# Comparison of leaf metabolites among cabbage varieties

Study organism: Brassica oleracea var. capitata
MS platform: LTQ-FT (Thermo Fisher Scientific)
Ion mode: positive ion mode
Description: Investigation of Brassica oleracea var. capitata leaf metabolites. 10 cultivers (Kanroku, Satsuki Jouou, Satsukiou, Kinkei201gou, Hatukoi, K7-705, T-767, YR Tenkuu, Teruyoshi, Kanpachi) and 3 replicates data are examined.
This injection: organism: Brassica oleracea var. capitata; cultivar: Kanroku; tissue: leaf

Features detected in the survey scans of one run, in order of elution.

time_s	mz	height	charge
2693	641.270	9.4e3	-
2695	541.281	2.9e4	-
2695	327.271	2.3e4	-
2695	1279.209	1.3e4	-
2695	745.502	1.2e4	-
2695	1123.534	8.8e3	-
2697	848.516	4.2e4	1
2699	266.232	2.3e4	-
2699	539.629	1.4e4	1
2699	607.397	9.8e3	-
2699	810.939	8.8e3	-
2701	381.035	4.3e4	-
2701	669.448	1.3e4	-
2701	1102.619	1.3e4	-
2701	810.338	6.5e3	-
2701	1140.698	6.0e3	-
2703	236.182	3.6e4	-
2703	960.573	1.6e4	-
2703	833.500	1.6e4	-
2703	223.502	9.8e3	-
2703	709.447	9.3e3	-
2703	614.501	5.0e3	-
2705	712.492	1.2e4	-
2705	739.417	9.0e3	-
2706	309.997	2.5e4	-
2706	1124.721	2.2e4	-
2708	810.956	7.7e3	-
2710	804.490	3.1e4	-
2710	657.412	1.7e4	-
2712	469.353	3.8e4	-
2712	377.046	1.2e4	-
2712	727.328	8.1e3	-
2712	709.498	7.5e3	-
2712	697.480	7.3e3	-
2712	614.461	7.2e3	-
2714	568.457	2.0e4	-
2714	1119.650	1.5e4	-
2714	723.461	1.0e4	-
2714	592.502	7.0e3	-
2716	726.392	1.1e4	-
2716	700.492	7.7e3	-
2717	359.744	1.1e4	-
2717	1140.736	9.5e3	-
2717	716.598	9.5e3	-
2719	760.463	3.4e4	1
2719	663.454	1.4e4	-
2721	618.517	1.2e4	-
2721	1140.572	7.6e3	-
2721	381.041	5.4e3	-
2723	1125.727	8.5e3	-
2723	811.904	7.6e3	-
2723	756.589	5.9e3	-
2725	308.000	2.9e4	-
2725	327.271	2.2e4	-
2725	1101.631	1.4e4	1
2725	1142.657	1.1e4	-
2725	739.418	1.0e4	-
2725	727.510	9.6e3	-
2725	758.498	9.5e3	-
2725	941.621	8.6e3	-
2725	540.599	8.2e3	-
2727	309.997	2.3e4	-
2727	653.381	1.9e4	-
2727	810.938	1.0e4	-
2727	657.265	7.6e3	-
2727	565.350	6.3e3	-
2729	266.232	2.7e4	-
2731	851.549	1.4e4	-
2731	897.628	1.4e4	-
2731	359.755	1.2e4	-
2731	716.535	1.2e4	-
2731	378.049	9.9e3	-
2731	1139.582	9.9e3	-
2731	757.464	6.0e3	-
2733	617.514	2.7e4	-
2733	716.437	1.9e4	-
2733	597.488	1.1e4	-
2733	1125.605	1.0e4	-
2733	726.346	9.9e3	-
2733	1101.768	9.6e3	-
2733	955.558	9.1e3	-
2734	726.378	1.5e4	-
2736	717.571	4.7e4	-
2736	327.271	1.9e4	-
2736	631.397	1.4e4	-
2738	610.296	1.4e4	-
2738	1119.798	8.1e3	-
2738	1124.536	6.5e3	-
2740	1133.743	2.5e4	-
2740	1219.780	1.8e4	-
2740	775.516	7.0e3	-
2740	612.288	6.3e3	-
2742	380.037	2.1e4	-
2742	235.174	1.3e4	-
2742	391.284	6.7e3	-
2744	380.027	2.7e4	-
2744	327.271	2.2e4	-
2744	852.561	1.5e4	-
2744	726.443	1.4e4	-
2744	697.481	1.1e4	-
